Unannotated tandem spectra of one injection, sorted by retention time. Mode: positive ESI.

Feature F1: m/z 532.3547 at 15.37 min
{"ions": [[133.0859, 26], [319.1089, 47], [375.1718, 999], [431.2339, 703], [487.2968, 232], [532.3547, 35]]}

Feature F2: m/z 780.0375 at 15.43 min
{"ions": [[102.0673, 161], [117.0908, 60], [124.0805, 117], [131.0702, 84], [133.0858, 999], [134.0891, 109], [155.0989, 81], [177.1120, 410], [199.1252, 60], [221.1382, 94]]}

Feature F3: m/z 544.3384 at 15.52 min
{"ions": [[124.8709, 12], [184.0088, 999], [443.9309, 11], [458.3664, 13], [466.4214, 63], [472.2383, 253], [478.0995, 500], [526.4127, 817], [527.3209, 17], [532.8890, 75]]}

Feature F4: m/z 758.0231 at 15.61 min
{"ions": [[102.0672, 143], [124.0804, 91], [131.0701, 73], [133.0858, 999], [134.0891, 143], [155.0990, 67], [175.0961, 47], [177.1119, 373], [178.1151, 67], [221.1382, 88]]}

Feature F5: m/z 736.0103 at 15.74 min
{"ions": [[102.0672, 175], [124.0804, 135], [131.0701, 73], [133.0858, 999], [134.0891, 109], [146.0936, 68], [155.0989, 77], [177.1119, 396], [199.1250, 71], [221.1381, 105]]}

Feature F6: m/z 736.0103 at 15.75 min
{"ions": [[221.2186, 44], [229.7910, 37], [251.8902, 35], [273.8597, 32], [627.6258, 48], [635.8157, 999], [636.5524, 120], [658.9055, 81], [664.5706, 793], [665.2881, 42]]}

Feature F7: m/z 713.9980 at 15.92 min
{"ions": [[102.0673, 140], [124.0805, 102], [131.0702, 71], [133.0858, 999], [134.0891, 140], [155.0990, 81], [177.1120, 409], [178.1153, 72], [199.1251, 62], [221.1383, 103]]}

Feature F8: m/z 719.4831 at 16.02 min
{"ions": [[102.0673, 160], [103.0387, 727], [124.0807, 89], [131.0701, 164], [133.0858, 999], [147.0650, 200], [175.0963, 65], [177.1120, 254], [184.0728, 125], [191.0914, 117]]}

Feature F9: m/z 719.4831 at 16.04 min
{"ions": [[199.1729, 31], [221.1889, 58], [265.1304, 30], [273.6940, 34], [591.0809, 56], [602.3594, 51], [611.1566, 468], [613.3098, 36], [620.1097, 999], [702.2285, 117]]}

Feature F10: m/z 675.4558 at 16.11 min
{"ions": [[102.0672, 155], [103.0386, 699], [109.0569, 99], [124.0802, 87], [129.0545, 82], [131.0701, 172], [133.0857, 999], [147.0650, 204], [177.1118, 286], [191.0910, 125]]}

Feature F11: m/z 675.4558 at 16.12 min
{"ions": [[177.0599, 36], [199.1472, 39], [221.1707, 71], [243.2041, 31], [295.8874, 37], [547.0922, 63], [558.5661, 107], [567.1055, 708], [576.0562, 999], [658.2066, 144]]}

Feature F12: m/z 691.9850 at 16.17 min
{"ions": [[102.0673, 194], [124.0805, 146], [131.0702, 78], [133.0858, 999], [134.0891, 106], [146.0937, 82], [155.0990, 96], [177.1120, 422], [199.1250, 83], [221.1382, 110]]}

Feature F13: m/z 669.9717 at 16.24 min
{"ions": [[102.0672, 144], [124.0804, 102], [131.0701, 66], [133.0857, 999], [134.0891, 165], [155.0988, 76], [177.1119, 384], [178.1150, 83], [199.1250, 59], [221.1381, 98]]}

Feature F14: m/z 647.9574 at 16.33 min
{"ions": [[102.0673, 192], [124.0804, 153], [131.0701, 67], [133.0858, 999], [134.0891, 122], [146.0937, 70], [155.0990, 101], [177.1119, 414], [199.1249, 87], [221.1382, 120]]}

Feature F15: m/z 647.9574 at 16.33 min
{"ions": [[221.2790, 15], [273.8347, 14], [525.6580, 11], [539.2280, 44], [547.3085, 171], [548.0003, 353], [561.8533, 13], [570.7596, 112], [576.4534, 999], [577.1933, 33]]}

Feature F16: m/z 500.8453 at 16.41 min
{"ions": [[102.0672, 282], [124.0804, 189], [131.0701, 63], [133.0857, 999], [134.0890, 58], [146.0936, 100], [155.0989, 99], [177.1118, 450], [199.1249, 110], [221.1380, 135]]}

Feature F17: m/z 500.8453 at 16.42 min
{"ions": [[221.2377, 72], [356.7846, 82], [382.3280, 47], [386.2280, 108], [393.3783, 47], [400.8607, 60], [404.3403, 47], [439.3647, 96], [447.8789, 999], [492.6574, 343]]}

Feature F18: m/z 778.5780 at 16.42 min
{"ions": [[90.0626, 73], [102.0676, 64], [113.0598, 36], [131.0700, 61], [133.0858, 999], [134.0893, 182], [135.0898, 39], [177.1121, 193], [178.1154, 54], [184.0729, 80]]}

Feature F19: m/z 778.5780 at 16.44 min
{"ions": [[221.0737, 29], [265.1241, 30], [309.2014, 40], [548.3947, 33], [591.4872, 403], [592.4703, 999], [593.4363, 811], [679.0316, 183], [760.6681, 113], [761.6342, 123]]}

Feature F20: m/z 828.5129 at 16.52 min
{"ions": [[133.0857, 425], [139.0401, 60], [183.0650, 95], [184.0729, 999], [442.2599, 67], [500.5379, 58], [523.0075, 57], [560.7307, 59], [585.1213, 57], [611.0708, 57]]}

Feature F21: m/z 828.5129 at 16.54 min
{"ions": [[309.2932, 48], [573.5604, 36], [597.4880, 39], [615.4240, 118], [661.5156, 34], [722.2126, 77], [723.4063, 92], [752.7464, 29], [810.7515, 247], [811.6775, 999]]}

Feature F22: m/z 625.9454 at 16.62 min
{"ions": [[102.0673, 148], [124.0804, 103], [131.0701, 58], [133.0858, 999], [134.0891, 175], [155.0988, 75], [177.1119, 377], [178.1149, 86], [199.1247, 66], [221.1381, 85]]}

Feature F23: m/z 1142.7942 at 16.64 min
{"ions": [[113.0595, 31], [115.0752, 26], [117.0908, 45], [131.0701, 101], [133.0857, 999], [159.1013, 24], [175.0959, 56], [177.1118, 197], [221.1390, 16]]}

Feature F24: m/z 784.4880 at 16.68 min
{"ions": [[183.9843, 203], [571.4547, 49], [669.1041, 38], [679.2219, 126], [708.4911, 59], [717.5633, 38], [722.7253, 40], [723.6035, 42], [766.5922, 54], [767.5367, 999]]}

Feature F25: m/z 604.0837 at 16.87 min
{"ions": [[102.0672, 240], [124.0804, 176], [133.0857, 999], [134.0890, 110], [146.0935, 71], [155.0988, 95], [177.1118, 402], [178.1150, 60], [199.1250, 76], [221.1380, 97]]}

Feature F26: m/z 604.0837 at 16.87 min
{"ions": [[495.2307, 12], [503.6976, 142], [504.4226, 19], [526.8099, 149], [532.5173, 999]]}

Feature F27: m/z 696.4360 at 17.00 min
{"ions": [[99.0436, 30], [102.0670, 39], [103.0378, 37], [117.0913, 44], [131.0705, 60], [133.0857, 999], [175.0953, 48], [177.1118, 316], [184.0727, 457], [221.1358, 31]]}

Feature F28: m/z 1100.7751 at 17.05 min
{"ions": [[90.0626, 93], [131.0698, 85], [133.0857, 999], [134.0891, 217], [175.0964, 69], [177.1119, 178], [178.1147, 44], [439.7466, 39], [523.8374, 40], [825.1832, 39]]}

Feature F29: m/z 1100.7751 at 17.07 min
{"ions": [[353.1385, 34], [397.3323, 31], [441.3085, 27], [856.6962, 34], [857.7620, 32], [899.6989, 229], [900.7177, 872], [901.6888, 999], [1082.8842, 45], [1083.8870, 73]]}

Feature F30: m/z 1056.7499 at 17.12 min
{"ions": [[91.0634, 20], [113.0594, 22], [117.0908, 39], [131.0701, 87], [133.0858, 999], [134.0891, 209], [135.0902, 32], [175.0961, 55], [177.1119, 208], [178.1155, 51]]}

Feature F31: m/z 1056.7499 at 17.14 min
{"ions": [[353.3348, 22], [397.3002, 26], [769.5934, 21], [812.5878, 23], [813.6790, 36], [855.8284, 191], [856.6642, 690], [857.5950, 999], [1038.8528, 30], [1039.8069, 69]]}

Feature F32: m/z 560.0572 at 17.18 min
{"ions": [[102.0672, 227], [124.0804, 149], [131.0701, 65], [133.0858, 999], [134.0890, 118], [146.0937, 76], [155.0989, 90], [177.1118, 455], [199.1249, 98], [221.1382, 113]]}

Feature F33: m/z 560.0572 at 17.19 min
{"ions": [[451.5187, 13], [460.4177, 19], [482.7400, 202], [488.4049, 999], [489.1155, 26]]}

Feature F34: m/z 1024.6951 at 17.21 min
{"ions": [[103.0387, 999], [117.0908, 40], [131.0701, 148], [133.0858, 931], [147.0650, 273], [163.0964, 39], [175.0961, 76], [177.1119, 192], [191.0911, 207], [235.1175, 53]]}

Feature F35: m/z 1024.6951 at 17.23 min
{"ions": [[499.3091, 47], [587.4832, 46], [675.5767, 59], [719.5449, 47], [763.5735, 51], [767.5686, 49], [807.5756, 362], [824.7703, 48], [825.6138, 999], [989.7722, 289]]}

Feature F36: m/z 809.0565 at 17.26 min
{"ions": [[102.0672, 134], [124.0805, 94], [131.0702, 81], [133.0858, 999], [134.0891, 140], [155.0989, 71], [175.0962, 60], [177.1119, 379], [178.1152, 61], [221.1382, 82]]}

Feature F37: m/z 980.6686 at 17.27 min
{"ions": [[103.0387, 999], [103.0751, 38], [131.0701, 147], [133.0858, 952], [147.0651, 297], [163.0962, 47], [175.0961, 85], [177.1118, 205], [191.0911, 199], [235.1174, 65]]}

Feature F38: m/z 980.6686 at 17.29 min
{"ions": [[411.2983, 46], [499.2851, 42], [543.4178, 46], [587.4295, 66], [675.3925, 59], [719.5292, 52], [723.5807, 50], [763.5297, 382], [781.5117, 999], [945.6996, 387]]}

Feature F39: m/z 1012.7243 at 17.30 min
{"ions": [[90.0625, 37], [113.0596, 24], [117.0909, 35], [131.0701, 77], [133.0857, 999], [134.0891, 217], [135.0895, 30], [175.0954, 32], [177.1119, 132], [178.1154, 36]]}

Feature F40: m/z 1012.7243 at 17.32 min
{"ions": [[353.2682, 20], [397.3584, 20], [724.5776, 20], [725.5804, 24], [768.6481, 20], [769.6544, 25], [811.8159, 126], [812.7164, 553], [813.6392, 999], [995.8481, 75]]}

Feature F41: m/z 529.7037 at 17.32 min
{"ions": [[102.0673, 246], [103.0387, 94], [124.0805, 182], [133.0859, 999], [146.0937, 88], [155.0990, 115], [177.1120, 446], [199.1251, 107], [221.1383, 129], [389.2684, 160]]}

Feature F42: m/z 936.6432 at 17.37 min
{"ions": [[103.0387, 999], [131.0701, 146], [133.0858, 984], [147.0651, 334], [163.0964, 53], [175.0962, 86], [177.1119, 205], [184.0728, 37], [191.0911, 227], [235.1172, 62]]}

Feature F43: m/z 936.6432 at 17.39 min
{"ions": [[309.2593, 55], [367.2225, 47], [543.4217, 50], [631.4822, 59], [675.4777, 55], [679.5197, 54], [719.5096, 413], [737.5064, 999], [873.5684, 228], [901.7094, 370]]}

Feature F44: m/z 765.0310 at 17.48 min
{"ions": [[102.0672, 140], [124.0804, 85], [131.0700, 72], [133.0858, 999], [134.0890, 150], [155.0989, 69], [177.1119, 382], [178.1152, 69], [199.1249, 63], [221.1381, 82]]}

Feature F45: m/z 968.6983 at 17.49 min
{"ions": [[113.0594, 17], [117.0909, 38], [131.0702, 82], [133.0858, 999], [134.0891, 194], [135.0901, 21], [175.0963, 44], [177.1120, 209], [178.1153, 51], [221.1378, 22]]}

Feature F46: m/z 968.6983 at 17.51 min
{"ions": [[309.2339, 26], [353.2304, 21], [680.6003, 23], [724.6014, 33], [767.6804, 381], [768.6296, 999], [769.5724, 339], [950.2363, 27], [950.8753, 83], [951.7999, 35]]}

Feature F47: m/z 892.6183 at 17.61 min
{"ions": [[235.0752, 59], [367.1971, 53], [455.3664, 50], [499.3198, 52], [631.4970, 51], [635.5053, 50], [675.4633, 441], [693.5430, 999], [857.7048, 413], [875.7070, 56]]}

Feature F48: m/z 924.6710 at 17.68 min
{"ions": [[90.0627, 141], [117.0914, 57], [133.0858, 999], [134.0893, 217], [177.1121, 193], [178.1159, 48], [249.8464, 42], [350.1277, 41], [443.1843, 43], [778.3027, 40]]}

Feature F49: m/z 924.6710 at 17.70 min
{"ions": [[309.1841, 28], [353.2130, 23], [397.3243, 21], [636.5193, 22], [680.5605, 34], [723.6777, 406], [724.5950, 999], [725.5399, 527], [906.6517, 99], [907.7338, 66]]}

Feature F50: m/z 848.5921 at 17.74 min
{"ions": [[235.0687, 51], [279.1145, 62], [323.1331, 52], [367.2027, 63], [455.2902, 59], [543.3465, 71], [587.3310, 60], [631.4424, 456], [649.4620, 999], [813.6914, 421]]}

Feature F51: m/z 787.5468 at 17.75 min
{"ions": [[90.0624, 71], [102.0671, 161], [117.0903, 70], [124.0803, 60], [131.0705, 72], [133.0858, 999], [134.0891, 153], [177.1121, 212], [178.1149, 51], [184.0731, 225]]}

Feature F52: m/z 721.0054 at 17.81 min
{"ions": [[102.0672, 141], [124.0804, 82], [131.0701, 77], [133.0858, 999], [134.0891, 141], [155.0989, 66], [177.1119, 343], [178.1153, 65], [199.1248, 62], [221.1382, 83]]}

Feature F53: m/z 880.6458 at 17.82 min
{"ions": [[117.0909, 30], [131.0703, 76], [133.0858, 999], [134.0892, 248], [135.0900, 53], [175.0963, 43], [177.1120, 206], [178.1155, 70], [179.1172, 24], [221.1387, 21]]}

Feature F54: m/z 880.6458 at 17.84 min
{"ions": [[309.1806, 30], [353.2215, 29], [592.4279, 26], [636.4784, 31], [637.4506, 34], [679.5551, 265], [680.5334, 906], [681.4850, 999], [862.7475, 52], [863.6962, 107]]}

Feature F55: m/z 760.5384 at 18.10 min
{"ions": [[103.0387, 890], [131.0702, 131], [133.0858, 872], [147.0652, 332], [163.0966, 47], [175.0964, 86], [177.1121, 196], [184.0731, 999], [191.0913, 246], [235.1176, 67]]}

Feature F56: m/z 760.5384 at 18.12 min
{"ions": [[184.0207, 99], [235.1319, 71], [279.1528, 72], [323.1912, 66], [367.2278, 85], [455.3316, 69], [499.3658, 80], [543.3793, 560], [561.4224, 999], [725.6277, 483]]}

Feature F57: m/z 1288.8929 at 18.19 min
{"ions": [[113.0598, 53], [115.0751, 48], [117.0907, 79], [131.0700, 103], [133.0858, 999], [175.0951, 41], [177.1118, 113], [566.2260, 24], [1225.5703, 25], [1241.5693, 24]]}

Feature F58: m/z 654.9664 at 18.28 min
{"ions": [[102.0673, 156], [124.0806, 97], [131.0702, 66], [133.0858, 999], [134.0891, 172], [155.0993, 68], [177.1119, 352], [178.1153, 88], [199.1249, 50], [221.1382, 60]]}

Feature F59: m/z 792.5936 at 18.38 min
{"ions": [[90.0626, 20], [131.0702, 49], [133.0858, 999], [134.0892, 218], [135.0900, 43], [175.0966, 26], [177.1120, 210], [178.1152, 59], [184.0731, 37], [221.1378, 19]]}

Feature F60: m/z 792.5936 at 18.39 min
{"ions": [[177.0128, 21], [309.1362, 22], [353.2340, 20], [504.3837, 20], [548.4218, 24], [591.5211, 521], [592.4412, 999], [593.3802, 335], [774.6647, 141], [775.6149, 48]]}

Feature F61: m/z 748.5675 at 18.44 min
{"ions": [[131.0702, 54], [133.0858, 999], [134.0892, 272], [135.0900, 65], [175.0963, 47], [177.1120, 325], [178.1154, 119], [184.0731, 117], [221.1384, 52], [549.3378, 64]]}

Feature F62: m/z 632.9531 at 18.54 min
{"ions": [[102.0673, 161], [124.0804, 104], [131.0701, 74], [133.0858, 999], [134.0891, 157], [155.0992, 67], [175.0960, 53], [177.1119, 381], [178.1151, 80], [221.1382, 87]]}

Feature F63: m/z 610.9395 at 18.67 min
{"ions": [[102.0672, 178], [124.0804, 121], [131.0701, 67], [133.0857, 999], [134.0891, 169], [146.0939, 50], [155.0984, 41], [177.1118, 254], [178.1150, 70], [184.0731, 84]]}

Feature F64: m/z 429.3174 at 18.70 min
{"ions": [[165.1203, 252], [177.0650, 220], [318.9668, 818], [341.1680, 999], [358.0874, 202], [369.2555, 655], [410.4717, 198], [411.4057, 892], [412.4021, 250], [420.4788, 230]]}

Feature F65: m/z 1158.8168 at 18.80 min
{"ions": [[90.0627, 165], [117.0904, 83], [131.0703, 125], [133.0859, 999], [134.0894, 212], [177.1119, 128], [422.7223, 47], [447.1855, 49], [982.9449, 49], [1082.8936, 55]]}

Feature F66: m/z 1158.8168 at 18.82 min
{"ions": [[353.2603, 26], [485.3767, 26], [530.4194, 23], [857.8171, 24], [900.7952, 33], [901.8009, 35], [943.7645, 101], [944.7666, 539], [945.7441, 999], [1141.9586, 92]]}

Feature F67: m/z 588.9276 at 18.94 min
{"ions": [[102.0673, 131], [124.0804, 81], [133.0857, 999], [134.0891, 179], [155.0989, 83], [175.0964, 48], [177.1119, 365], [178.1154, 84], [199.1253, 68], [221.1382, 93]]}

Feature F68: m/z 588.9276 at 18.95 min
{"ions": [[207.8497, 33], [229.8805, 64], [252.1824, 44], [274.0038, 53], [437.5142, 65], [473.0889, 816], [473.8763, 137], [482.3299, 999], [517.5624, 125], [579.7912, 101]]}

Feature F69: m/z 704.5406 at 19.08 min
{"ions": [[90.0626, 87], [131.0697, 53], [133.0858, 999], [134.0893, 225], [135.0901, 71], [177.1118, 222], [178.1149, 78], [184.0728, 363], [521.3442, 362], [645.3371, 269]]}

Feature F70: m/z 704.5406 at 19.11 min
{"ions": [[177.0418, 29], [416.3728, 25], [460.4178, 28], [461.4221, 23], [503.4752, 465], [504.4590, 999], [505.4161, 719], [645.4941, 40], [686.5712, 171], [687.6474, 142]]}

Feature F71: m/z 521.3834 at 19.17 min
{"ions": [[102.0673, 249], [104.1065, 28], [124.0805, 149], [131.0702, 47], [133.0858, 999], [146.0936, 42], [155.0990, 54], [175.0958, 31], [177.1120, 290], [221.1376, 35]]}

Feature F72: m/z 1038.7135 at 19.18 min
{"ions": [[103.0387, 999], [117.0909, 43], [131.0701, 151], [133.0858, 981], [147.0651, 306], [163.0966, 44], [175.0963, 79], [177.1120, 192], [191.0911, 181], [235.1176, 61]]}

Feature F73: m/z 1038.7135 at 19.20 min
{"ions": [[499.3004, 61], [587.4254, 49], [631.4241, 52], [675.4714, 50], [763.5692, 65], [767.5610, 68], [807.5013, 421], [824.9319, 108], [825.5612, 999], [1003.7615, 336]]}

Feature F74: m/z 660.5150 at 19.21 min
{"ions": [[103.0751, 63], [133.0858, 999], [134.0891, 305], [135.0899, 97], [177.1119, 275], [178.1153, 133], [184.0730, 194], [221.1384, 48], [460.2813, 74], [461.2853, 108]]}

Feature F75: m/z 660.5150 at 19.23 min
{"ions": [[177.1029, 37], [416.3928, 22], [417.4034, 24], [459.5042, 339], [460.4591, 894], [461.3857, 999], [461.9891, 35], [554.1202, 30], [642.5159, 80], [643.6019, 214]]}

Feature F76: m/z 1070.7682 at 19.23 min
{"ions": [[90.0626, 17], [113.0594, 21], [117.0908, 43], [131.0702, 95], [133.0858, 999], [134.0892, 189], [135.0898, 41], [175.0965, 47], [177.1120, 180], [178.1154, 49]]}

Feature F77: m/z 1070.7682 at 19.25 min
{"ions": [[309.2455, 26], [353.2784, 24], [397.3495, 23], [769.5772, 27], [812.6857, 23], [813.7155, 36], [855.5933, 152], [856.6309, 635], [857.6204, 999], [1053.8060, 61]]}

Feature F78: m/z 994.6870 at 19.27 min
{"ions": [[103.0388, 999], [117.0910, 45], [131.0702, 138], [133.0859, 870], [147.0652, 307], [163.0965, 46], [175.0963, 89], [177.1120, 178], [191.0913, 205], [235.1174, 58]]}

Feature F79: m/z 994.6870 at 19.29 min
{"ions": [[309.2588, 40], [367.2210, 40], [411.3106, 40], [543.4396, 45], [587.4691, 43], [675.5054, 63], [719.5532, 55], [763.5715, 345], [781.5888, 999], [959.8394, 311]]}

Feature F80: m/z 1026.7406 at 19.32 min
{"ions": [[90.0626, 29], [113.0596, 21], [117.0907, 45], [131.0700, 80], [133.0858, 999], [134.0891, 218], [135.0896, 39], [175.0962, 45], [177.1119, 170], [178.1149, 58]]}

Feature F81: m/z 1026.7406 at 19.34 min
{"ions": [[309.1682, 18], [353.2909, 25], [530.4507, 19], [725.5181, 23], [768.7010, 23], [769.6559, 32], [811.6440, 129], [812.6310, 639], [813.5963, 999], [1009.8521, 63]]}

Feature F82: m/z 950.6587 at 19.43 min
{"ions": [[103.0387, 999], [103.0752, 40], [117.0908, 29], [131.0702, 89], [133.0858, 549], [147.0652, 190], [175.0965, 35], [177.1120, 74], [184.0731, 241], [191.0913, 107]]}

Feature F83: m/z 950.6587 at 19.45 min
{"ions": [[323.1461, 52], [455.2625, 54], [499.3289, 63], [543.4812, 49], [587.5137, 57], [631.3697, 73], [675.6016, 61], [719.4827, 488], [737.4989, 999], [915.7302, 333]]}

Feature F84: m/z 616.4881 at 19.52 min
{"ions": [[133.0046, 28], [177.0693, 33], [372.2928, 19], [415.3710, 529], [416.3316, 999], [417.2902, 722], [509.9919, 38], [557.4097, 29], [598.4937, 209], [599.5197, 211]]}

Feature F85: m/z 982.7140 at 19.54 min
{"ions": [[117.0909, 43], [131.0702, 77], [132.0733, 24], [133.0858, 999], [134.0891, 205], [135.0900, 39], [175.0964, 48], [177.1120, 195], [178.1153, 66], [184.0732, 24]]}

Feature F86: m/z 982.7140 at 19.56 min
{"ions": [[309.0757, 24], [441.3416, 21], [681.5615, 26], [724.5323, 22], [725.5696, 34], [767.6400, 157], [768.6272, 575], [769.5616, 999], [965.0809, 22], [965.8218, 70]]}

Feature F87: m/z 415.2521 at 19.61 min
{"ions": [[89.0552, 95], [132.9461, 551], [177.0623, 345], [221.0639, 231], [265.1364, 165], [309.1858, 217], [327.1992, 208], [371.2253, 305], [397.3174, 166], [406.4069, 999]]}

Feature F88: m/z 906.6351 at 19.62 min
{"ions": [[103.0387, 962], [131.0702, 155], [133.0858, 999], [147.0651, 334], [163.0964, 52], [175.0963, 90], [177.1120, 186], [184.0726, 38], [191.0912, 237], [235.1174, 67]]}

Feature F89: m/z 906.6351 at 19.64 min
{"ions": [[235.0369, 53], [279.1040, 52], [411.3187, 56], [455.2805, 59], [499.3035, 61], [587.4017, 57], [631.4826, 68], [675.4498, 463], [693.4921, 999], [871.7521, 400]]}

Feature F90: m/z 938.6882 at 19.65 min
{"ions": [[90.0627, 86], [117.0895, 38], [131.0704, 52], [133.0858, 999], [134.0891, 240], [135.0899, 47], [175.0956, 44], [177.1115, 179], [178.1153, 42], [184.0738, 73]]}

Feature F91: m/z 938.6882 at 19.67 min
{"ions": [[309.2402, 31], [353.3007, 28], [397.3218, 28], [636.5466, 28], [680.5884, 34], [723.6039, 348], [724.6142, 999], [725.5992, 755], [920.8512, 62], [921.7875, 75]]}

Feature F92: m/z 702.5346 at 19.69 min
{"ions": [[97.1010, 25], [117.0907, 53], [131.0701, 49], [133.0857, 999], [175.0963, 30], [177.1118, 258], [183.2108, 16], [184.0730, 594], [221.1369, 27], [519.3665, 23]]}

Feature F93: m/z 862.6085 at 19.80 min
{"ions": [[103.0387, 999], [103.0751, 42], [131.0702, 134], [133.0858, 989], [147.0651, 341], [175.0962, 89], [177.1119, 204], [184.0730, 148], [191.0911, 244], [235.1174, 61]]}

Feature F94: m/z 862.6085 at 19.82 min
{"ions": [[235.1259, 59], [279.1005, 49], [367.2394, 52], [455.2984, 49], [499.3920, 50], [543.4166, 56], [587.3947, 47], [631.4178, 429], [649.4220, 999], [827.6183, 413]]}

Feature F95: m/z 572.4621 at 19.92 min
{"ions": [[103.0751, 181], [133.0858, 999], [134.0892, 284], [146.9816, 595], [177.1119, 345], [184.0730, 431], [367.2839, 136], [372.2314, 157], [373.2329, 174], [513.2598, 371]]}

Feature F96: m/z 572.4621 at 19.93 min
{"ions": [[133.0086, 25], [177.0765, 33], [371.3640, 638], [372.3112, 999], [373.2840, 535], [465.8017, 58], [513.3771, 41], [553.3033, 31], [554.5405, 487], [555.5415, 284]]}

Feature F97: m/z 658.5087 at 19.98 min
{"ions": [[97.1012, 20], [117.0912, 35], [124.9997, 37], [131.0695, 28], [133.0858, 940], [146.9827, 21], [177.1118, 180], [184.0730, 999], [475.3014, 59], [600.0997, 19]]}

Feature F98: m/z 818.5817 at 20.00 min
{"ions": [[103.0387, 999], [131.0702, 149], [133.0858, 929], [147.0651, 340], [163.0965, 46], [175.0961, 79], [177.1120, 203], [184.0730, 81], [191.0912, 240], [235.1176, 70]]}

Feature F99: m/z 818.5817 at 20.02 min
{"ions": [[235.0800, 53], [279.0864, 62], [367.2389, 56], [411.2534, 57], [455.3043, 63], [499.3317, 77], [543.4348, 70], [587.4004, 530], [605.3892, 999], [783.6232, 396]]}

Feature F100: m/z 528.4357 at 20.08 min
{"ions": [[133.0857, 999], [134.0891, 426], [135.0900, 138], [177.1120, 278], [178.1152, 155], [179.1164, 77], [327.2007, 156], [328.2043, 352], [329.2063, 395], [528.4299, 73]]}

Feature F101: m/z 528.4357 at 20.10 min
{"ions": [[132.9926, 23], [133.9907, 11], [177.1443, 14], [178.0658, 11], [327.2234, 332], [328.2379, 719], [329.2068, 787], [421.7389, 31], [509.8694, 34], [511.3483, 999]]}

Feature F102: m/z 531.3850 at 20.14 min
{"ions": [[389.3405, 167], [390.3661, 999], [471.4386, 78], [476.9586, 52], [480.8165, 87], [489.3342, 50], [499.4100, 47], [513.5270, 232], [514.5905, 56], [522.8280, 100]]}

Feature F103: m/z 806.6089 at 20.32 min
{"ions": [[90.0628, 94], [131.0694, 50], [133.0858, 999], [134.0891, 257], [135.0899, 45], [146.9816, 42], [175.0973, 36], [177.1120, 181], [178.1154, 67], [184.0730, 705]]}

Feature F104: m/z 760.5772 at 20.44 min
{"ions": [[117.0909, 19], [124.9998, 13], [131.0702, 51], [133.0858, 999], [175.0963, 35], [177.1120, 245], [184.0731, 540], [185.0769, 13], [221.1382, 32], [547.3300, 10]]}

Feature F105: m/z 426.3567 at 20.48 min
{"ions": [[241.1329, 123], [247.1820, 181], [255.1447, 123], [265.2505, 292], [269.1403, 170], [283.2073, 229], [297.1695, 132], [311.2794, 166], [325.3300, 61], [367.2976, 999]]}

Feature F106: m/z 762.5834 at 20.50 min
{"ions": [[131.0703, 49], [133.0857, 999], [134.0891, 299], [135.0900, 59], [177.1118, 302], [178.1153, 124], [184.0730, 615], [185.0765, 81], [221.1381, 46], [549.3402, 41]]}

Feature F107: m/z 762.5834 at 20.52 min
{"ions": [[177.0372, 23], [184.0966, 32], [460.3633, 25], [504.3705, 34], [505.3505, 40], [547.4235, 264], [548.4374, 821], [549.4117, 999], [744.7354, 41], [745.6447, 116]]}

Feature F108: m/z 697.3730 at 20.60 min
{"ions": [[133.0856, 192], [184.0731, 435], [369.1818, 423], [377.0927, 57], [387.1944, 49], [433.1562, 100], [583.2587, 151], [611.3244, 634], [639.3200, 999], [697.3721, 260]]}

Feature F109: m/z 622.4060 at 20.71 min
{"ions": [[183.9815, 999], [259.0717, 33], [478.4800, 33], [481.5211, 94], [496.4023, 437], [551.7948, 35], [587.4386, 27], [590.4664, 38], [604.5283, 136], [613.4336, 58]]}

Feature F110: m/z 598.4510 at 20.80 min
{"ions": [[133.0075, 81], [177.1481, 112], [367.2590, 116], [371.3121, 712], [385.2758, 296], [399.3101, 999], [457.4720, 150], [532.2873, 121], [580.5388, 104], [581.5491, 368]]}

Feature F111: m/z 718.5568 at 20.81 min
{"ions": [[90.0625, 135], [102.0912, 42], [123.1165, 58], [133.0858, 879], [134.0892, 244], [177.1120, 79], [184.0730, 999], [202.1071, 156], [285.1808, 59], [555.6063, 37]]}

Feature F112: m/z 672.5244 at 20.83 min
{"ions": [[103.0388, 61], [103.0751, 686], [113.0594, 26], [117.0914, 33], [131.0702, 60], [133.0859, 999], [147.1015, 320], [177.1121, 250], [184.0732, 884], [473.2966, 30]]}

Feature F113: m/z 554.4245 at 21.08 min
{"ions": [[133.0097, 102], [177.1342, 71], [249.0965, 64], [327.2620, 999], [337.2273, 60], [341.2295, 138], [355.2404, 911], [488.0794, 40], [536.6517, 42], [537.4838, 235]]}

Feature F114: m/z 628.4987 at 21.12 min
{"ions": [[147.0585, 85], [177.0331, 62], [341.3003, 72], [385.3255, 59], [415.3368, 194], [429.3364, 999], [430.3275, 47], [561.7206, 157], [610.5944, 47], [611.6059, 77]]}

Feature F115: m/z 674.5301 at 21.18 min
{"ions": [[90.0627, 66], [131.0696, 36], [133.0857, 893], [134.0890, 289], [135.0898, 82], [177.1118, 199], [178.1151, 97], [179.1167, 30], [184.0729, 999], [221.1387, 29]]}

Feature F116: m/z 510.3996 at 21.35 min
{"ions": [[132.9789, 47], [177.0199, 67], [183.9874, 138], [205.0204, 73], [283.1532, 999], [293.0974, 82], [297.1734, 77], [311.1131, 841], [492.4128, 519], [493.3882, 209]]}

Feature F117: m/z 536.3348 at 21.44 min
{"ions": [[173.0612, 65], [184.1396, 16], [281.2487, 65], [311.3634, 29], [340.2604, 102], [364.3228, 999], [436.8885, 11], [503.1854, 13], [518.4517, 125], [519.4805, 308]]}

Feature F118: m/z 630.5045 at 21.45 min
{"ions": [[90.0629, 62], [133.0859, 999], [134.0892, 318], [135.0902, 73], [177.1120, 304], [178.1154, 129], [184.0728, 178], [415.2530, 65], [416.2563, 155], [417.2581, 174]]}

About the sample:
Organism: Papio anubis
Mass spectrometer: LTQ Orbitrap Velos (Thermo Scientific)
Material: fetal cardiac tissue
Title: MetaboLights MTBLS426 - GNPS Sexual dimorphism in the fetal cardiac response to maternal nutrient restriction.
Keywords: Papio anubis
